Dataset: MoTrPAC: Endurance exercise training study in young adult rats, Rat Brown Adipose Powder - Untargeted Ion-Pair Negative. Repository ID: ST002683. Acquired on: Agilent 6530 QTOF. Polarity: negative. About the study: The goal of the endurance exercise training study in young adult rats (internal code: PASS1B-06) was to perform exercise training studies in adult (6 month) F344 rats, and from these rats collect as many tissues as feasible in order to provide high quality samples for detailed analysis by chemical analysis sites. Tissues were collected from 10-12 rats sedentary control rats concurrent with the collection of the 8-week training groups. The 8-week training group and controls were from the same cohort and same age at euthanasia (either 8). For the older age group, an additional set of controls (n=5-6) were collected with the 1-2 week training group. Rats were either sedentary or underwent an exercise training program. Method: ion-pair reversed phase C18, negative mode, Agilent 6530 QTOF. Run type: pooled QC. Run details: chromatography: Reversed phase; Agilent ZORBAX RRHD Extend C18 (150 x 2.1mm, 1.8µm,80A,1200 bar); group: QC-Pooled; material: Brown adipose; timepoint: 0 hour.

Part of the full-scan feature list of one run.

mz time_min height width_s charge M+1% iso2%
595.290 14.47 4.8e3 7 1 46 -
354.212 14.47 4.8e3 6 - - -
1042.142 14.47 4.3e3 8 1 51 -
379.141 14.47 4.1e3 9 - - -
1127.114 14.47 3.8e3 9 - - -
949.994 14.47 2.6e3 34 - - -
998.983 14.47 2.2e3 7 - - -
472.321 14.50 3.9e3 5 - - -
794.926 14.50 3.8e3 4 - - -
1025.998 14.50 3.8e3 25 - - -
468.267 14.50 2.4e3 24 - - -
1046.004 14.52 3.3e3 36 - - -
1044.296 14.54 1.2e4 7 1 43 19
1066.276 14.54 3.4e3 5 - - -
1162.002 14.54 2.7e3 14 - - -
564.294 14.55 8.7e3 5 1 34 -
586.283 14.55 4.8e3 4 - - -
1166.656 14.55 4.5e3 7 - - -
1138.001 14.55 2.8e3 16 - - -
1160.011 14.55 2.5e3 9 - - -
501.301 14.55 2.4e3 5 - - -
1011.993 14.55 2.3e3 12 - - -
581.313 14.57 5.6e3 4 1 42 -
280.148 14.57 5.0e3 31 - - -
494.313 14.57 4.0e3 31 - - -
1075.980 14.57 3.4e3 7 1 61 -
498.326 14.57 3.1e3 8 - - -
529.315 14.59 7.5e3 6 1 28 -
768.211 14.59 6.8e3 4 - - -
489.350 14.59 5.3e3 20 - - -
611.359 14.59 5.1e3 11 - - -
974.259 14.59 4.4e3 14 1 45 -
494.278 14.59 4.4e3 15 - - -
1160.913 14.59 3.7e3 13 - - -
853.185 14.59 3.5e3 4 - - -
938.159 14.59 2.9e3 4 - - -
1196.004 14.60 2.8e3 15 - - -
592.308 14.60 2.7e3 4 - - -
810.572 14.60 2.7e3 20 - - -
990.965 14.62 6.5e3 14 - - -
518.255 14.62 6.3e3 6 1 31 -
543.354 14.62 5.5e3 5 - - -
1075.953 14.62 4.4e3 11 - - -
527.311 14.62 3.2e3 5 - - -
399.313 14.62 2.6e3 14 - - -
297.235 14.62 2.4e3 9 - - -
314.163 14.64 8.7e3 11 - - -
905.989 14.64 8.7e3 16 1 28 -
505.332 14.64 8.3e3 6 - - -
557.417 14.64 7.2e3 7 1 37 -
844.929 14.64 4.6e3 4 - - -
293.172 14.64 4.3e3 6 - - -
1155.166 14.64 4.1e3 8 1 54 25
374.155 14.64 3.6e3 8 - - -
402.289 14.64 3.0e3 9 - - -
776.487 14.64 2.3e3 4 - - -
1150.020 14.64 2.2e3 5 - - -
557.411 14.65 1.1e4 6 1 25 -
363.177 14.65 6.7e3 5 - - -
1070.187 14.65 6.0e3 7 - - -
554.438 14.65 2.9e3 5 - - -
631.290 14.65 2.6e3 9 - - -
570.309 14.65 2.5e3 22 - - -
490.357 14.65 2.3e3 18 - - -
815.256 14.67 1.2e4 8 1 49 21
646.310 14.67 9.0e3 10 1 37 -
482.111 14.67 7.7e3 11 1 39 -
808.569 14.67 7.7e3 21 1 68 -
612.363 14.67 2.5e3 12 - - -
432.296 14.67 2.3e3 4 - - -
900.237 14.69 1.1e4 7 - - -
985.211 14.69 7.6e3 8 1 46 25
506.190 14.69 7.1e3 4 - - -
731.291 14.69 5.8e3 7 1 42 -
734.391 14.69 5.3e3 4 1 58 -
1020.305 14.69 4.7e3 7 1 65 -
685.413 14.69 3.7e3 4 - - -
611.297 14.69 2.9e3 6 - - -
1106.010 14.69 2.3e3 17 - - -
393.161 14.70 1.2e4 9 - - -
1000.282 14.70 7.6e3 8 1 53 21
824.533 14.70 7.4e3 7 - - -
652.063 14.70 5.0e3 11 1 49 -
603.292 14.70 3.8e3 5 - - -
1064.435 14.70 3.6e3 7 1 43 -
737.036 14.70 3.6e3 12 - - -
979.459 14.70 3.3e3 7 1 66 -
231.938 14.70 3.0e3 9 - - -
565.318 14.70 2.7e3 9 - - -
498.249 14.70 2.7e3 5 - - -
607.364 14.70 2.3e3 9 - - -
397.217 14.72 1.1e4 5 - - -
643.273 14.72 9.3e3 5 - - -
526.303 14.72 4.7e3 7 - - -
555.330 14.72 4.6e3 5 - - -
528.462 14.72 2.2e3 5 - - -
529.277 14.73 9.9e3 4 - - -
540.302 14.73 9.7e3 4 - - -
809.584 14.73 6.2e3 9 - - -
931.441 14.73 5.5e3 5 1 54 -
474.333 14.73 5.2e3 4 - - -
474.252 14.73 4.3e3 4 - - -
520.257 14.73 4.1e3 4 - - -
280.152 14.73 3.8e3 6 - - -
590.378 14.73 3.7e3 5 - - -
481.246 14.73 3.2e3 5 - - -
1123.372 14.73 2.4e3 7 - - -
143.986 14.73 2.4e3 48 - - -
953.426 14.75 5.7e3 8 1 51 -
579.293 14.75 5.7e3 4 - - -
470.253 14.75 4.4e3 9 - - -
1038.400 14.75 4.1e3 4 1 44 -
561.345 14.75 4.0e3 8 - - -
730.602 14.75 3.8e3 9 - - -
271.221 14.75 2.7e3 5 - - -
411.156 14.75 2.2e3 5 - - -
569.269 14.78 6.2e3 6 - - -
545.280 14.80 3.3e3 8 - - -
1000.306 14.80 2.9e3 7 - - -
829.297 14.80 2.6e3 8 - - -
115.921 14.80 2.6e3 12 - - -
493.339 14.80 2.5e3 15 - - -
402.260 14.80 2.5e3 8 - - -
382.129 14.80 2.4e3 10 - - -
570.328 14.80 2.4e3 6 - - -
130.944 14.83 1.1e4 16 - - -
323.187 14.83 1.1e4 5 - - -
920.025 14.83 4.6e3 11 - - -
410.234 14.85 1.0e4 5 - - -
552.330 14.85 7.9e3 7 - - -
673.356 14.85 7.6e3 10 1 46 -
531.274 14.85 6.4e3 6 1 56 -
664.293 14.85 4.0e3 5 - - -
669.298 14.85 2.4e3 7 - - -
665.095 14.87 1.2e4 11 1 26 13
976.303 14.87 1.1e4 9 1 51 17
651.376 14.87 9.0e3 10 1 34 -
592.250 14.87 7.5e3 4 - - -
407.187 14.87 7.4e3 11 1 28 -
557.386 14.87 7.1e3 6 1 47 -
835.050 14.87 5.7e3 11 1 34 -
758.336 14.87 5.1e3 10 - - -
843.313 14.87 4.7e3 10 - - -
378.156 14.87 4.0e3 4 - - -
928.289 14.87 3.4e3 10 - - -
415.354 14.87 3.0e3 5 - - -
852.585 14.87 2.3e3 7 - - -
1098.245 14.87 2.3e3 10 - - -
531.347 14.88 7.8e3 6 - - -
561.256 14.88 7.8e3 4 - - -
929.493 14.88 7.4e3 6 1 48 -
1014.471 14.88 3.3e3 6 - - -
802.470 14.88 3.1e3 4 - - -
998.284 14.88 3.1e3 7 1 39 -
335.189 14.88 2.8e3 4 - - -
824.453 14.88 2.2e3 4 - - -
751.275 14.90 1.1e4 6 1 36 -
750.071 14.90 8.6e3 11 1 23 -
836.253 14.90 8.6e3 6 - - -
921.231 14.90 5.2e3 6 - - -
566.331 14.90 5.1e3 7 - - -
1005.007 14.90 3.2e3 11 - - -
588.314 14.90 2.7e3 6 - - -
297.244 14.90 2.5e3 11 - - -
337.188 14.90 2.4e3 7 - - -
367.216 14.92 7.3e3 5 - - -
303.233 14.92 6.3e3 6 - - -
594.302 14.92 5.2e3 6 - - -
850.467 14.92 3.8e3 11 1 71 -
835.513 14.92 3.3e3 4 1 45 -
844.314 14.92 2.5e3 7 - - -
582.116 14.92 2.3e3 10 - - -
582.281 14.93 1.2e4 5 1 28 -
812.456 14.93 3.2e3 8 - - -
972.371 14.95 1.0e4 6 1 41 -
609.256 14.95 1.0e4 5 1 39 -
811.516 14.95 7.4e3 4 1 47 -
714.298 14.95 5.5e3 5 - - -
1026.322 14.95 5.1e3 7 1 46 -
892.517 14.95 4.6e3 5 1 50 -
694.233 14.95 3.9e3 7 - - -
435.211 14.95 3.5e3 7 - - -
779.211 14.95 2.8e3 8 - - -
161.093 14.95 2.7e3 6 - - -
884.254 14.95 2.6e3 6 - - -
872.454 14.95 2.3e3 7 - - -
670.233 14.97 1.1e4 6 1 30 -
755.211 14.97 7.5e3 6 1 24 -
482.349 14.97 7.0e3 6 - - -
1002.322 14.97 5.9e3 8 1 50 29
953.494 14.97 5.6e3 5 1 45 -
411.242 14.97 5.1e3 7 - - -
528.276 14.97 4.7e3 7 - - -
485.324 14.97 4.4e3 5 - - -
483.273 14.97 4.2e3 4 - - -
740.257 14.97 3.8e3 5 - - -
840.188 14.97 3.7e3 10 1 34 -
825.233 14.97 3.1e3 5 - - -
986.608 14.97 2.8e3 3 - - -
1001.565 14.97 2.8e3 6 - - -
1038.472 14.97 2.7e3 9 - - -
567.331 14.97 2.6e3 8 - - -
682.282 14.97 2.4e3 4 - - -
706.285 14.97 2.4e3 11 - - -
925.167 14.97 2.3e3 7 - - -
775.277 14.98 1.2e4 7 1 37 13
1043.611 14.98 9.5e3 6 1 76 -
526.293 14.98 9.0e3 5 - - -
945.231 14.98 7.6e3 4 1 33 -
1148.653 14.98 7.4e3 4 1 79 23
687.325 14.98 7.3e3 5 1 39 -
684.350 14.98 4.6e3 5 1 32 -
1030.210 14.98 4.4e3 7 1 35 -
1128.588 14.98 3.5e3 7 1 85 -
1115.186 14.98 3.2e3 4 - - -
911.201 14.98 2.9e3 5 - - -
446.288 14.98 2.9e3 5 - - -
205.083 14.98 2.6e3 6 - - -
854.502 14.98 2.4e3 5 1 55 -
1092.649 14.98 2.3e3 4 - - -
463.304 14.98 2.3e3 5 - - -
1010.145 14.98 2.3e3 4 - - -
741.245 15.00 1.0e4 4 1 30 -
655.422 15.00 9.6e3 5 1 47 14
1114.623 15.00 5.5e3 5 - - -
826.224 15.00 5.2e3 5 - - -
653.292 15.00 4.7e3 5 1 31 -
620.357 15.00 3.4e3 4 - - -
275.202 15.00 2.6e3 4 - - -
455.270 15.00 2.6e3 5 - - -
546.284 15.00 2.6e3 7 1 41 -
1019.612 15.02 8.7e3 5 1 54 19
543.307 15.02 8.3e3 6 - - -
557.363 15.02 8.0e3 5 1 38 13
1090.623 15.02 6.9e3 5 - - -
540.332 15.02 4.5e3 7 1 33 -
1104.589 15.02 3.8e3 4 - - -
731.211 15.02 3.5e3 7 - - -
1175.602 15.02 3.3e3 4 - - -
213.186 15.02 3.2e3 5 - - -
622.317 15.02 2.9e3 4 - - -
1074.319 15.02 2.5e3 11 1 52 -
1185.631 15.03 1.2e4 5 1 55 21
663.325 15.03 1.1e4 5 1 35 10
660.349 15.03 9.9e3 5 1 36 -
558.288 15.03 5.9e3 6 - - -
646.234 15.03 5.7e3 6 1 31 -
1080.589 15.03 5.3e3 4 1 46 -
504.310 15.03 4.6e3 6 - - -
1097.678 15.03 4.3e3 4 - - -
557.292 15.03 4.1e3 7 - - -
830.502 15.03 4.1e3 5 1 53 -
816.188 15.03 2.7e3 6 - - -
1165.568 15.03 2.6e3 5 1 55 -
858.533 15.05 8.3e3 5 1 50 -
1091.187 15.05 4.8e3 7 1 46 -
271.228 15.05 4.2e3 7 - - -
1176.163 15.05 3.9e3 7 1 36 -
943.510 15.05 3.3e3 6 1 66 -
564.335 15.05 3.0e3 4 - - -
816.485 15.05 2.6e3 6 - - -
758.424 15.05 2.5e3 4 1 66 -
1006.209 15.07 7.9e3 7 1 43 -
349.205 15.07 5.2e3 5 - - -
251.202 15.08 8.3e3 5 - - -
607.336 15.08 7.6e3 6 - - -
433.236 15.08 6.1e3 6 1 20 -
496.232 15.08 4.8e3 6 - - -
568.254 15.08 4.0e3 5 - - -
447.215 15.08 3.9e3 5 - - -
313.170 15.08 3.1e3 27 - - -
975.498 15.08 3.1e3 4 1 56 -
1116.637 15.08 2.7e3 9 1 69 -
1107.170 15.08 2.3e3 4 - - -
671.353 15.08 2.3e3 6 - - -
1050.320 15.10 8.4e3 8 1 59 -
767.260 15.10 7.6e3 5 1 36 -
852.238 15.10 4.8e3 5 1 38 -
937.215 15.10 4.5e3 4 - - -
611.271 15.10 3.9e3 4 - - -
472.302 15.10 3.2e3 5 - - -
679.306 15.10 3.0e3 5 - - -
1022.194 15.10 2.5e3 5 - - -
307.195 15.12 1.0e4 4 1 18 -
631.337 15.12 1.0e4 5 1 47 -
628.362 15.12 5.3e3 5 - - -
647.322 15.12 5.0e3 8 - - -
537.256 15.12 3.8e3 5 - - -
567.291 15.12 3.1e3 5 - - -
639.326 15.13 5.4e3 6 - - -
1052.652 15.13 5.0e3 5 1 45 -
680.363 15.13 4.2e3 6 1 39 -
834.531 15.13 3.6e3 6 1 67 31
569.321 15.13 2.8e3 10 - - -
1076.652 15.13 2.6e3 5 1 65 -
897.230 15.15 1.1e4 6 - - -
982.209 15.15 7.1e3 6 - - -
573.422 15.15 6.1e3 6 1 32 -
1067.186 15.15 5.4e3 6 1 37 -
1152.163 15.15 4.3e3 6 1 36 -
1137.628 15.15 2.8e3 4 - - -
592.323 15.15 2.2e3 6 - - -
571.854 15.17 9.0e3 12 - - -
486.877 15.17 8.0e3 13 - - -
473.231 15.17 4.8e3 6 - - -
607.262 15.17 4.3e3 6 - - -
593.365 15.17 3.2e3 6 - - -
574.332 15.17 2.8e3 6 - - -
425.181 15.17 2.8e3 12 - - -
558.209 15.17 2.3e3 4 - - -
381.232 15.18 1.1e4 6 - - -
656.832 15.18 7.8e3 12 - - -
594.268 15.18 6.9e3 5 1 24 -
401.899 15.18 6.9e3 12 - - -
509.155 15.18 6.7e3 12 1 23 -
572.303 15.18 6.5e3 4 - - -
594.133 15.18 6.5e3 11 1 19 -
741.810 15.18 6.1e3 12 - - -
679.111 15.18 5.4e3 11 1 20 -
367.232 15.18 4.1e3 12 - - -
911.764 15.18 4.1e3 11 - - -
764.088 15.18 3.7e3 11 - - -
996.742 15.18 3.6e3 10 - - -
656.367 15.18 3.0e3 5 1 57 -
679.249 15.18 3.0e3 6 - - -
849.065 15.18 2.9e3 11 - - -
934.043 15.18 2.7e3 9 - - -
651.079 15.18 2.4e3 13 - - -
764.223 15.18 2.4e3 4 - - -
1166.697 15.18 2.3e3 9 - - -
1019.020 15.18 2.3e3 9 - - -
438.269 15.20 6.5e3 5 1 26 -
826.787 15.20 5.1e3 12 - - -
297.244 15.20 3.8e3 7 - - -
801.531 15.20 2.6e3 4 - - -
1081.718 15.20 2.6e3 9 - - -
502.295 15.22 5.3e3 6 1 33 -
231.943 15.22 4.0e3 12 - - -
692.315 15.22 3.2e3 7 1 45 -
719.276 15.22 3.2e3 5 - - -
593.307 15.22 2.9e3 5 - - -
568.326 15.22 2.6e3 6 - - -
730.311 15.22 2.4e3 5 - - -
604.362 15.23 9.6e3 6 1 34 -
563.272 15.23 9.6e3 5 1 30 -
458.349 15.23 8.2e3 6 1 25 -
425.258 15.23 7.9e3 5 1 23 -
801.234 15.23 7.5e3 6 1 38 -
549.320 15.23 6.8e3 6 1 29 17
886.213 15.23 6.5e3 5 1 35 -
461.323 15.23 5.8e3 6 1 31 -
971.190 15.23 5.2e3 5 - - -
648.249 15.23 4.3e3 5 - - -
923.248 15.23 4.1e3 4 - - -
161.093 15.23 4.0e3 5 - - -
543.327 15.23 3.5e3 6 - - -
382.254 15.23 3.3e3 9 - - -
1056.168 15.23 3.3e3 5 1 36 -
386.196 15.23 3.3e3 4 - - -
713.353 15.23 3.2e3 5 - - -
398.328 15.23 3.2e3 6 - - -
673.369 15.23 3.1e3 6 1 62 -
923.654 15.23 3.1e3 4 - - -
1141.146 15.23 3.1e3 4 - - -
940.625 15.23 2.8e3 6 1 34 -
818.205 15.23 2.7e3 4 - - -
432.217 15.23 2.2e3 5 - - -
668.315 15.25 1.1e4 4 1 28 14
585.304 15.25 9.0e3 5 1 38 -
687.384 15.25 8.5e3 5 1 32 -
753.291 15.25 7.7e3 5 - - -
838.269 15.25 6.8e3 5 - - -
481.331 15.25 5.7e3 4 1 29 -
460.283 15.25 5.0e3 5 - - -
469.285 15.25 4.9e3 5 - - -
684.408 15.25 3.3e3 5 - - -
205.083 15.25 3.1e3 6 - - -
375.249 15.25 2.7e3 4 - - -
461.365 15.25 2.3e3 6 - - -
924.371 15.27 8.2e3 5 1 49 20
622.234 15.27 7.6e3 6 1 32 -
707.210 15.27 5.6e3 5 1 39 -
528.474 15.27 4.5e3 11 - - -
792.188 15.27 3.5e3 4 - - -
877.167 15.27 3.1e3 3 - - -
513.312 15.27 3.0e3 5 - - -
1041.634 15.27 2.9e3 6 1 70 -
1032.588 15.28 1.1e4 5 1 49 14
359.220 15.28 7.1e3 5 - - -
534.282 15.28 6.4e3 5 - - -
1078.668 15.28 5.9e3 4 - - -
1019.651 15.28 5.1e3 6 1 72 -
515.276 15.28 4.1e3 5 - - -
1117.564 15.28 4.0e3 5 1 58 -
727.413 15.28 2.3e3 8 - - -
362.195 15.30 6.7e3 6 - - -
540.332 15.30 6.6e3 5 - - -
143.991 15.30 4.8e3 33 - - -
820.516 15.30 3.8e3 8 1 58 -
724.302 15.30 3.7e3 7 - - -
